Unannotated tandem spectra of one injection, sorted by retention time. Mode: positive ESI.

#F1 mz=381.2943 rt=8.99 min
381.2975 999 | 379.2577 83 | 379.1504 83 | 361.7598 67 | 358.2214 56 | 331.2319 72 | 304.2604 49 | 301.1408 135 | 294.9658 71 | 239.2460 70 | 216.0524 54 | 215.1202 50 | 191.1051 61 | 184.8857 36 | 155.1058 60 | 121.0968 54 | 109.1006 121

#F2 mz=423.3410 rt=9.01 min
423.3441 999 | 421.3681 70 | 421.2837 76 | 421.2251 47 | 392.8795 68 | 338.1283 83 | 288.9291 64 | 281.1275 74 | 244.9472 68 | 226.9525 77 | 217.1979 81 | 205.1247 104 | 195.1240 89 | 174.9400 106 | 174.0960 100 | 173.0995 110 | 127.1612 125 | 122.9459 68 | 117.0896 94 | 90.9798 100

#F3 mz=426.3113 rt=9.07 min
423.2240 144 | 371.2507 546 | 370.2496 999 | 356.9381 108 | 356.2325 78 | 355.2242 287 | 327.2666 72 | 316.1965 98 | 314.1849 239 | 313.1923 84 | 300.1570 88 | 299.1637 459 | 269.1997 94 | 258.1290 136 | 245.1147 106 | 243.1010 598 | 225.0883 78 | 220.9272 76 | 215.1085 92 | 203.9059 82 | 130.1592 82 | 113.0926 84

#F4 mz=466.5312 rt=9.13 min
466.5340 999 | 463.7810 41 | 463.2837 59 | 446.3709 32 | 427.3625 29 | 396.3154 32 | 387.2115 32 | 386.2448 40 | 385.2206 30 | 385.1308 32 | 364.7569 33 | 347.1693 32 | 319.2548 29 | 295.2327 32 | 271.2447 34 | 270.3276 29 | 231.0880 32 | 214.2546 35 | 183.0371 33 | 149.0972 34 | 133.0843 37 | 98.9735 32

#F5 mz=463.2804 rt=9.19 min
398.8845 754 | 393.2149 772 | 385.2383 886 | 383.0905 924 | 350.2056 867 | 337.1555 886 | 331.2212 905 | 327.9331 886 | 319.2084 772 | 270.3177 886 | 265.9538 848 | 254.1402 999 | 242.2881 791 | 232.1329 810 | 226.9585 810 | 221.1610 980 | 205.1213 735 | 199.1002 791 | 183.1232 754 | 125.0603 961 | 119.0816 961 | 113.1329 791

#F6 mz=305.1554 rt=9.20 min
305.1576 999 | 303.2596 70 | 303.2277 66 | 303.1438 54 | 303.1116 159 | 303.0884 70 | 270.8942 75 | 265.9086 70 | 263.2313 77 | 257.1029 77 | 250.7882 102 | 245.8953 91 | 237.1513 71 | 220.9895 78 | 201.0909 114 | 191.1411 71 | 177.1240 86 | 161.0969 84 | 133.1004 87 | 114.0578 86 | 113.0589 73 | 107.0832 91

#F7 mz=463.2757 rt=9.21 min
463.2741 999 | 461.3272 213 | 461.2830 254 | 461.1263 183 | 448.5158 198 | 434.2906 177 | 418.1389 213 | 393.2049 213 | 391.1617 223 | 385.2337 375 | 298.1262 188 | 227.1266 228 | 214.2572 213 | 188.1072 289 | 163.0733 264 | 131.0874 284 | 118.9709 177

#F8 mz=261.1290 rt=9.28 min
261.1301 999 | 259.1587 38 | 259.1124 103 | 259.0788 53 | 250.0227 44 | 242.1023 49 | 231.1455 43 | 216.0496 52 | 201.0428 62 | 181.9320 60

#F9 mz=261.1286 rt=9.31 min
261.1312 999 | 259.2842 72 | 259.1592 55 | 259.1151 54 | 259.0759 115 | 217.1542 69 | 203.1027 51 | 188.1237 50 | 181.0742 48 | 163.1497 55 | 160.0982 71 | 156.8909 64 | 115.0527 58

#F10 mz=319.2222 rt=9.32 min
319.2243 999 | 317.2137 121 | 317.1217 155 | 253.0408 56 | 252.8826 58 | 240.1772 52 | 232.1698 43 | 221.9169 42 | 213.0608 45 | 202.0802 35 | 199.9750 34 | 199.0725 58 | 184.8892 37 | 160.1411 34 | 157.0980 41 | 136.0746 44 | 135.0827 58 | 104.0629 46

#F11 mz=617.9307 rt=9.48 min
615.9724 519 | 615.5908 532 | 615.3967 571 | 614.3456 999 | 613.3423 519 | 609.4053 519 | 517.2210 545 | 491.1418 493 | 487.3382 519 | 410.8982 765 | 405.1932 661 | 362.9315 493 | 362.2303 519 | 357.1646 493 | 343.1173 636 | 305.1714 506 | 277.1312 661 | 277.0351 545 | 270.9994 519 | 237.1670 558 | 214.0740 532 | 177.1110 493

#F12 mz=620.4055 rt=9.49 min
620.4079 999 | 618.4255 193 | 618.2559 68 | 617.9371 146 | 617.3011 78 | 609.4180 80 | 596.4538 81 | 581.4996 63 | 553.0451 75 | 503.3594 68 | 487.9793 73 | 483.2819 85 | 481.3106 64 | 453.2069 73 | 353.3079 64 | 344.1500 80 | 300.2435 87 | 256.1560 81 | 229.0504 64 | 226.9480 70 | 213.0209 100 | 177.1082 70

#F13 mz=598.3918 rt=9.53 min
598.3976 999 | 596.4953 70 | 596.3823 200 | 595.9217 140 | 595.3791 573 | 573.0117 75 | 529.3858 70 | 525.2992 72 | 425.8992 81 | 402.2932 88 | 387.2744 85 | 385.3106 80 | 362.9310 143 | 341.3495 81 | 294.9286 76 | 251.1193 75 | 226.9500 72 | 216.9254 83 | 188.1044 75 | 185.1327 75 | 177.0631 85 | 172.9635 73

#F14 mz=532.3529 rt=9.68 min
532.3570 999 | 530.5245 120 | 530.3857 253 | 529.8283 211 | 529.3170 76 | 521.3663 98 | 510.1291 124 | 499.8556 112 | 486.8675 80 | 469.8174 104 | 464.8693 94 | 453.8001 78 | 363.2685 96 | 358.2557 96 | 339.1100 110 | 329.2420 96 | 281.0509 86 | 270.2099 108 | 169.1060 100 | 155.0861 94 | 144.0803 96 | 137.0419 80

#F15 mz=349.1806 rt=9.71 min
349.1823 999 | 347.2940 79 | 347.2476 75 | 347.1660 105 | 307.0936 71 | 276.1545 95 | 227.1958 65 | 191.1056 75 | 183.9621 79

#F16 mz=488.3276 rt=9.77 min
488.3319 999 | 486.2943 308 | 485.7902 174 | 485.2880 93 | 485.2136 93 | 477.3439 227 | 449.3004 93 | 439.8749 98 | 434.3033 89 | 415.3112 121 | 413.2776 93 | 353.7983 93 | 351.2133 102 | 350.9066 98 | 317.0753 81 | 282.9496 78 | 276.9322 83 | 265.9769 78 | 260.8248 95 | 247.1235 83 | 229.1167 85 | 155.1779 112

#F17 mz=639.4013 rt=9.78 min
639.4098 999 | 637.4438 119 | 637.4031 115 | 606.8918 146 | 569.3093 99 | 475.1954 95 | 439.3282 97 | 419.2183 101 | 364.7040 109 | 323.9128 113 | 320.1946 91 | 320.1270 95 | 319.2408 111 | 311.2932 105 | 284.2635 93 | 261.1302 91 | 231.0549 99 | 220.9305 93 | 167.9795 99 | 167.1088 115 | 165.0875 109 | 161.0338 111

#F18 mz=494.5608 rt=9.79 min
494.5650 999 | 492.5495 141 | 492.4239 43 | 492.3062 45 | 492.2246 68 | 491.3057 66 | 491.2360 41 | 457.2411 56 | 452.1355 54 | 430.9127 49 | 413.2572 41 | 362.9263 62 | 329.2106 41 | 321.8492 45 | 257.0104 59 | 243.2838 41 | 242.2809 75 | 226.9499 136 | 225.1632 60 | 203.0658 42 | 194.0857 42 | 158.9642 44

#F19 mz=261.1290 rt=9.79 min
261.1302 999 | 259.2809 59 | 259.0790 153 | 238.9478 84 | 181.0821 74 | 154.9474 75 | 134.9438 82

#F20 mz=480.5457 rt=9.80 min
480.5478 999 | 478.5225 72 | 478.4766 70 | 477.3366 68 | 464.5305 72 | 452.4792 65 | 440.8438 57 | 419.8582 95 | 404.8763 72 | 353.1096 64 | 335.1233 70 | 310.0967 73 | 256.2930 85 | 229.0655 67 | 227.2676 72 | 224.8885 86 | 155.1435 52

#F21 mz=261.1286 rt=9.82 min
261.1319 999 | 259.2890 58 | 259.1529 118 | 259.1208 63 | 259.0760 47 | 217.8881 50 | 199.9806 50

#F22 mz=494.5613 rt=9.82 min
494.5657 999 | 492.5497 237 | 491.3093 87 | 475.3084 43 | 427.2644 51 | 396.1971 42 | 362.9200 35 | 357.1607 35 | 338.8686 36 | 319.7818 38 | 318.7885 35 | 270.3145 38 | 268.2964 80 | 243.2871 39 | 242.2850 72 | 229.0506 36 | 226.9490 129 | 224.1372 41 | 215.1148 36 | 190.9048 52 | 158.9569 55 | 155.0665 50

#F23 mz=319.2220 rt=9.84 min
319.2230 999 | 317.1745 116 | 317.1270 91 | 316.3173 67 | 275.2026 67 | 249.9097 69 | 238.8033 89 | 188.1236 164 | 182.8946 93 | 73.9772 88 | 57.0597 114

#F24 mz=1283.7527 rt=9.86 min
1283.7637 999 | 1281.7395 115 | 1279.8075 186 | 951.5793 150 | 852.5281 154 | 752.4977 110 | 751.4494 149 | 651.4246 189 | 634.4167 126 | 633.4152 144 | 621.3344 110 | 578.2928 105 | 567.3665 115 | 551.3668 183 | 439.2471 119 | 424.2876 132 | 423.2823 132 | 333.1729 107 | 291.1338 143 | 261.1084 121 | 233.1148 192 | 163.0750 113

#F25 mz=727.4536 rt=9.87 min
727.4614 999 | 725.4818 131 | 722.5095 101 | 687.4500 74 | 650.9278 92 | 595.8654 74 | 592.8136 94 | 524.8297 78 | 457.3216 74 | 456.8306 74 | 436.9406 85 | 389.3136 99 | 329.1706 81 | 307.2048 78 | 288.8317 78 | 264.9195 71 | 253.8833 69 | 252.8728 71 | 230.9246 94 | 226.9501 69 | 213.0905 72 | 146.0676 69

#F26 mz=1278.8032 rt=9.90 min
1278.8081 541 | 1151.7097 282 | 752.4908 319 | 751.4715 351 | 652.4300 684 | 651.4205 999 | 647.4698 301 | 568.3568 342 | 567.3602 675 | 552.3713 421 | 551.3691 823 | 523.3400 347 | 423.2831 439 | 413.2025 310 | 389.1966 430 | 361.1638 532 | 261.1083 342 | 226.9480 574 | 215.1087 439 | 189.0894 338 | 144.1018 301 | 95.0530 351

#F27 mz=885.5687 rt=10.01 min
885.5657 58 | 513.3088 32 | 497.3016 113 | 496.3032 397 | 495.5723 97 | 495.2982 999 | 494.5630 132 | 492.5465 51 | 414.2684 94 | 413.3847 33 | 413.2643 342 | 301.1385 49 | 226.9507 39 | 158.9635 31

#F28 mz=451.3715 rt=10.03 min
451.3738 531 | 449.1755 62 | 449.1396 56 | 448.3217 62 | 436.4173 119 | 414.2649 205 | 413.2659 999 | 386.2487 65 | 373.2021 54 | 350.2280 54 | 338.3553 57 | 284.3034 70 | 256.2673 62 | 251.0434 82 | 237.1420 65 | 228.2286 70 | 185.8889 54 | 184.1292 53 | 177.1213 66 | 173.0708 54 | 107.9665 65

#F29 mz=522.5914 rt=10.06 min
520.5810 999 | 520.3371 569 | 519.8431 907 | 519.5594 676 | 518.8383 922 | 507.5574 722 | 503.3289 676 | 489.3880 553 | 453.1355 599 | 452.3816 569 | 451.3705 830 | 281.9363 768 | 270.3216 784 | 262.8895 676 | 256.2679 553 | 252.8829 937 | 247.2051 646 | 234.9286 646 | 184.8920 722 | 181.0556 599 | 163.0761 922 | 124.0876 584

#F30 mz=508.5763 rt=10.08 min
508.5781 999 | 505.3336 86 | 491.1064 108 | 477.7806 112 | 453.7992 110 | 442.2996 102 | 441.2747 137 | 437.2409 128 | 395.7813 104 | 379.9113 108 | 374.8771 84 | 371.1643 108 | 318.8038 102 | 306.8949 147 | 265.9608 104 | 257.2628 86 | 226.9509 130 | 197.9816 86 | 184.8973 114 | 158.9595 88 | 151.0700 96 | 122.1023 92

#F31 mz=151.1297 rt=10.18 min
151.1306 277 | 149.1131 117 | 149.0317 107 | 136.1105 127 | 135.1046 999 | 134.0970 643 | 121.0886 89 | 120.0856 107 | 115.0612 99 | 108.0824 83 | 107.0914 99 | 107.0688 85 | 66.9587 73 | 50.0234 79

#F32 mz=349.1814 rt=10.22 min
349.1836 999 | 347.1674 137 | 347.1297 53 | 308.8925 51 | 306.2816 53 | 252.1899 58 | 155.1086 64 | 151.0994 74 | 119.0862 49

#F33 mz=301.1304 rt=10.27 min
301.1294 999 | 299.3199 68 | 299.1650 61 | 299.1082 68 | 298.2534 63 | 283.1871 65 | 280.2408 65 | 258.8900 70 | 252.8664 63 | 249.1707 66 | 241.1495 73 | 216.8931 70 | 162.9082 77 | 159.1249 89 | 154.0543 73

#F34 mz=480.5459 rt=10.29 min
480.5490 999 | 477.2790 74 | 476.7106 41 | 461.4727 41 | 441.2984 65 | 439.2739 38 | 435.8018 47 | 419.4178 41 | 413.2977 38 | 411.7130 50 | 403.1440 41 | 342.9215 38 | 342.7778 41 | 342.1259 44 | 308.9023 37 | 280.8976 44 | 270.3095 51 | 255.2871 39 | 222.7625 42 | 211.0733 43 | 149.0220 43 | 141.0717 47

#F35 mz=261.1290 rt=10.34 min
261.1319 999 | 259.2841 36 | 259.2168 37 | 259.1463 36 | 259.1001 82 | 259.0757 56 | 256.9721 49 | 245.1344 35 | 221.9167 40 | 217.0779 43 | 180.9456 42 | 133.8708 40 | 62.9853 35

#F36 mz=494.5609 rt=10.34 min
494.5663 999 | 492.5803 55 | 492.5418 110 | 491.3060 62 | 455.7867 57 | 455.3166 48 | 431.3343 46 | 430.9210 53 | 362.9424 50 | 351.1817 45 | 312.8049 53 | 312.3228 55 | 294.9424 77 | 289.9052 55 | 283.7904 53 | 243.1193 47 | 240.2650 54 | 226.9502 162 | 158.9668 55 | 157.0205 51 | 149.0244 57 | 125.1339 62

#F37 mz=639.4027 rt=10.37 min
639.4070 999 | 637.4760 86 | 607.3627 94 | 572.9596 81 | 529.8075 79 | 513.2925 68 | 499.9317 91 | 498.9175 70 | 485.2925 74 | 410.2808 73 | 397.2039 91 | 395.4486 68 | 391.2131 73 | 373.1564 68 | 333.9621 74 | 311.2969 78 | 299.0619 81 | 283.2616 186 | 231.1095 71 | 159.9698 73 | 158.9669 91 | 87.1019 71

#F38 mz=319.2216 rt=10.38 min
319.2260 999 | 317.2705 33 | 317.2062 30 | 317.1746 25 | 317.1215 88 | 317.0858 34 | 254.9854 33 | 252.8757 48 | 249.9099 33 | 232.9772 32 | 185.9517 43 | 184.8872 102 | 148.1730 36 | 148.0325 39

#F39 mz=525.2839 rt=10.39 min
525.2896 999 | 523.5956 315 | 523.3527 73 | 522.5960 740 | 504.6559 69 | 464.4925 68 | 459.2441 76 | 388.8370 64 | 380.8120 86 | 369.2530 66 | 352.9685 63 | 333.1700 69 | 320.8648 139 | 289.1909 69 | 254.1534 71 | 252.8826 76 | 238.7605 64 | 204.1111 63 | 203.1029 78 | 184.8894 102 | 166.0942 89 | 158.9645 96

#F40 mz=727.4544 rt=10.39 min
727.4589 999 | 725.4709 119 | 704.4675 105 | 694.4243 87 | 686.5428 91 | 674.1923 109 | 668.1337 89 | 575.8364 109 | 537.2555 99 | 524.8139 85 | 470.9318 103 | 441.3047 97 | 421.0912 123 | 378.9151 121 | 320.8597 113 | 301.1447 87 | 291.2491 109 | 252.8814 105 | 226.9520 218 | 179.1431 93 | 158.9645 282 | 140.0690 87

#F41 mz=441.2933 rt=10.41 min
441.2972 999 | 439.5123 90 | 439.3340 62 | 439.2120 62 | 438.7769 64 | 438.2325 137 | 418.9702 58 | 381.2122 65 | 371.1625 62 | 362.3339 97 | 322.3783 64 | 316.1584 58 | 306.8999 97 | 306.7661 62 | 297.1619 80 | 290.0276 76 | 220.9308 57 | 206.0407 60 | 159.0650 58 | 158.9646 108 | 155.0616 60 | 121.9245 86

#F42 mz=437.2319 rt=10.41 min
437.2356 999 | 435.3455 92 | 435.2998 57 | 435.1462 54 | 434.2897 60 | 434.2581 53 | 433.3006 61 | 388.8590 51 | 376.7912 62 | 368.2479 54 | 367.2098 60 | 365.1151 53 | 350.2399 53 | 333.1773 54 | 324.9421 70 | 320.8627 219 | 253.8729 48 | 252.8700 85 | 226.9526 51 | 184.8880 48 | 158.9621 51

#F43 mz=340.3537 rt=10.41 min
340.3566 999 | 338.3453 66 | 338.1877 42 | 327.1991 42 | 322.2497 45 | 303.1825 49 | 301.0653 53 | 271.0126 47 | 270.3151 52 | 241.0603 50 | 207.1278 59 | 202.9895 52 | 184.8905 53 | 162.9034 49 | 135.0134 49

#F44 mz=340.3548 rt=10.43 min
340.3558 999 | 338.3629 31 | 337.6603 28 | 328.6944 31 | 327.2058 38 | 323.1681 28 | 311.1491 40 | 304.3060 29 | 302.1433 28 | 301.1409 29 | 300.1815 35 | 272.9455 37 | 232.1211 36 | 221.1346 33 | 110.0571 35

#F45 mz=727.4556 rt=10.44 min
727.4601 999 | 724.5552 75 | 724.4968 78 | 723.4995 88 | 719.8804 73 | 657.5719 71 | 657.3818 110 | 595.2685 70 | 594.8445 100 | 592.8310 154 | 524.8488 76 | 386.2333 71 | 352.9078 76 | 320.8653 124 | 316.9476 81 | 294.9321 73 | 270.1446 80 | 253.8738 73 | 239.1756 76 | 234.9924 76 | 226.9542 204 | 131.0875 78

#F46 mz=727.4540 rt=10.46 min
727.4610 999 | 725.8467 87 | 725.4388 81 | 724.7532 95 | 722.7775 81 | 708.1004 102 | 693.9409 83 | 685.4385 112 | 645.6780 85 | 592.7701 83 | 469.9339 81 | 390.9098 93 | 381.3026 83 | 369.8340 78 | 357.0626 83 | 319.2264 85 | 307.2293 95 | 305.2475 89 | 226.9525 195 | 197.1282 78 | 158.9718 87 | 156.9905 83

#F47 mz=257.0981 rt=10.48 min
257.0996 999 | 255.1643 59 | 255.1219 78 | 194.8686 97 | 177.1083 97

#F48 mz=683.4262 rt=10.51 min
683.4319 999 | 681.4316 76 | 614.3403 73 | 485.3014 64 | 441.2850 117 | 439.1999 54 | 385.8425 65 | 362.9222 85 | 353.1772 57 | 333.1116 57 | 329.2325 60 | 301.0996 76 | 291.2387 58 | 263.1199 61 | 248.2136 57 | 233.9289 60 | 232.1181 56 | 231.1246 71 | 226.9543 56 | 216.9197 69 | 173.1443 71 | 173.0082 64

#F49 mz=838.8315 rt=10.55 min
836.7856 86 | 836.5837 222 | 835.5836 274 | 771.4748 142 | 770.8503 151 | 702.8622 160 | 702.8049 86 | 634.8677 216 | 566.8805 250 | 501.3686 97 | 477.3701 104 | 444.3305 91 | 441.2932 199 | 430.9142 188 | 421.3169 130 | 379.1810 102 | 363.1972 132 | 362.9254 195 | 294.9400 158 | 245.1494 84 | 226.9500 999 | 158.9628 144

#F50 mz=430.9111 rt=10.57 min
429.3762 56 | 429.3143 133 | 429.2769 75 | 429.2302 95 | 428.2838 86 | 428.2512 52 | 415.2452 145 | 388.8474 47 | 370.1512 56 | 365.1101 55 | 357.1899 51 | 345.1655 50 | 313.6708 53 | 261.0750 47 | 227.9556 77 | 226.9516 999 | 222.1387 55 | 182.8942 56 | 180.9800 52 | 177.1131 55 | 158.9628 268 | 90.9968 46

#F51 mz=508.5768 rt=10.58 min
508.5799 999 | 472.3351 57 | 443.3090 50 | 442.3076 241 | 441.2941 559 | 440.7886 48 | 439.1563 51 | 438.2392 45 | 371.1712 45 | 341.1909 50 | 308.8815 52 | 304.9798 49 | 290.7932 48 | 284.8470 54 | 265.1784 48 | 257.3068 47 | 256.3029 87 | 249.9155 45 | 240.1518 50 | 226.9462 48 | 193.0774 49 | 162.9968 50

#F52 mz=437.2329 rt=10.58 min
437.2339 999 | 435.3482 55 | 434.8625 58 | 434.2746 58 | 419.3030 58 | 395.9584 87 | 373.1594 60 | 371.2472 55 | 320.8604 166 | 315.1620 67 | 301.1662 55 | 300.9745 62 | 258.8960 58 | 254.8702 57 | 252.8748 95 | 242.2974 77 | 192.9391 68 | 185.8860 68 | 184.8869 170 | 173.0811 76 | 158.1070 61 | 144.1040 92

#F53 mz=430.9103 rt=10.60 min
429.4095 58 | 429.3177 168 | 429.1632 45 | 415.2574 81 | 387.2543 42 | 385.3453 43 | 362.9295 88 | 361.2755 43 | 355.2480 49 | 311.2960 44 | 296.8729 50 | 294.9404 49 | 292.9627 44 | 284.7834 42 | 228.9581 54 | 227.9564 98 | 226.9531 999 | 209.1142 43 | 161.8808 46 | 158.9632 139 | 133.0831 50 | 129.0422 44

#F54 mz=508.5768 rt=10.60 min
508.5801 999 | 506.5566 52 | 506.3640 50 | 506.3025 112 | 506.1983 51 | 505.5358 62 | 443.3052 67 | 442.8429 51 | 442.3010 84 | 441.2963 651 | 440.1873 53 | 346.2647 48 | 310.1769 48 | 306.8961 46 | 296.8683 55 | 288.1588 63 | 280.9172 58 | 271.0413 47 | 270.3160 61 | 268.1817 51 | 254.2837 72 | 239.9577 60

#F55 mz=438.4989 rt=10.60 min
438.5027 999 | 436.2209 47 | 401.2475 47 | 399.0538 59 | 380.8887 55 | 373.1519 41 | 371.1530 39 | 360.7120 48 | 359.6657 42 | 325.1385 42 | 315.1532 68 | 301.0058 41 | 278.7963 48 | 271.1429 45 | 243.2897 60 | 214.2541 49 | 199.1226 40 | 184.8896 37 | 163.1596 47 | 162.9054 47

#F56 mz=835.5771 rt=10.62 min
835.5789 889 | 818.5773 127 | 771.4904 91 | 770.8497 173 | 703.8657 150 | 702.8575 299 | 634.8661 241 | 566.8829 148 | 563.8946 91 | 517.3549 91 | 510.5462 98 | 498.8993 119 | 459.9571 112 | 441.3074 101 | 441.2732 105 | 430.9166 241 | 421.3225 131 | 363.1918 166 | 362.9289 203 | 310.1415 101 | 226.9502 999 | 221.0926 101

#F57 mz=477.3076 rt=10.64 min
477.3037 858 | 475.4327 290 | 475.2953 999 | 475.2418 326 | 475.1066 404 | 474.3527 333 | 474.3064 361 | 459.2723 383 | 441.7583 276 | 441.2897 290 | 406.1498 269 | 391.2120 383 | 388.8614 376 | 359.9447 305 | 291.2955 305 | 279.1849 312 | 270.9754 276 | 256.2924 283 | 244.9406 269 | 239.1503 290 | 229.1281 269 | 175.9495 305

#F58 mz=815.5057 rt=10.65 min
815.5115 999 | 728.7767 86 | 678.9587 87 | 675.2919 80 | 584.3630 79 | 549.3857 73 | 547.2092 91 | 445.1832 100 | 441.3030 84 | 400.2276 80 | 398.0287 82 | 395.3371 79 | 379.9040 77 | 330.2475 84 | 278.9326 79 | 253.0688 91 | 226.9525 251 | 223.0950 75 | 211.1685 100 | 200.8678 77 | 159.0997 86 | 47.0275 73

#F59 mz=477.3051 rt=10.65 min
477.3075 999 | 475.2906 424 | 474.3989 417 | 474.2623 309 | 461.2884 288 | 459.2943 410 | 441.2924 568 | 441.2639 381 | 435.3360 439 | 385.2204 288 | 338.2966 259 | 323.1784 288 | 283.1835 280 | 270.9693 288 | 237.8811 331 | 228.2676 295 | 211.0210 259 | 196.9911 331 | 180.0977 280 | 172.1189 331 | 132.9075 309 | 106.0640 338

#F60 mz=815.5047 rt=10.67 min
815.5082 999 | 813.4938 157 | 678.7813 99 | 677.8139 79 | 676.9747 79 | 660.9396 90 | 524.8301 80 | 457.8372 85 | 448.8912 92 | 441.2983 85 | 430.9111 105 | 388.8569 77 | 362.9207 79 | 306.8947 75 | 301.2041 75 | 301.1340 92 | 254.1753 87 | 226.9519 199 | 207.1361 90 | 189.0940 75 | 174.1488 77 | 150.1320 82

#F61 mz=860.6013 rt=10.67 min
857.5716 39 | 757.5905 50 | 677.8243 39 | 604.4964 37 | 585.4565 43 | 559.0291 40 | 551.5063 50 | 537.3241 37 | 507.3371 37 | 482.3174 40 | 461.0069 38 | 442.3040 269 | 441.2968 999 | 439.5081 38 | 388.8461 45 | 362.9367 39 | 320.8658 39 | 315.1557 69 | 288.0984 36 | 247.8750 36 | 227.9493 38 | 226.9489 87

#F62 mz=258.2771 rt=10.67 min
258.2802 663 | 256.3019 999 | 215.1993 327 | 213.7798 411 | 188.1810 294 | 185.0352 302

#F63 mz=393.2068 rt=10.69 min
393.2100 999 | 391.2907 54 | 391.1906 137 | 390.1900 67 | 386.7184 60 | 353.2554 60 | 347.3103 54 | 347.1360 61 | 327.2381 67 | 272.8961 57 | 226.9530 60 | 158.9659 89 | 107.9644 54 | 105.0682 58

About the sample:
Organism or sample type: Cyanobacteria
Acquired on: maXis
Preparation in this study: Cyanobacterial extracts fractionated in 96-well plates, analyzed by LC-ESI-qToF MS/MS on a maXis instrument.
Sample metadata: method: LC-ESI-qToF MS/MS, maXis
Dataset: Cyanobacteria
Repository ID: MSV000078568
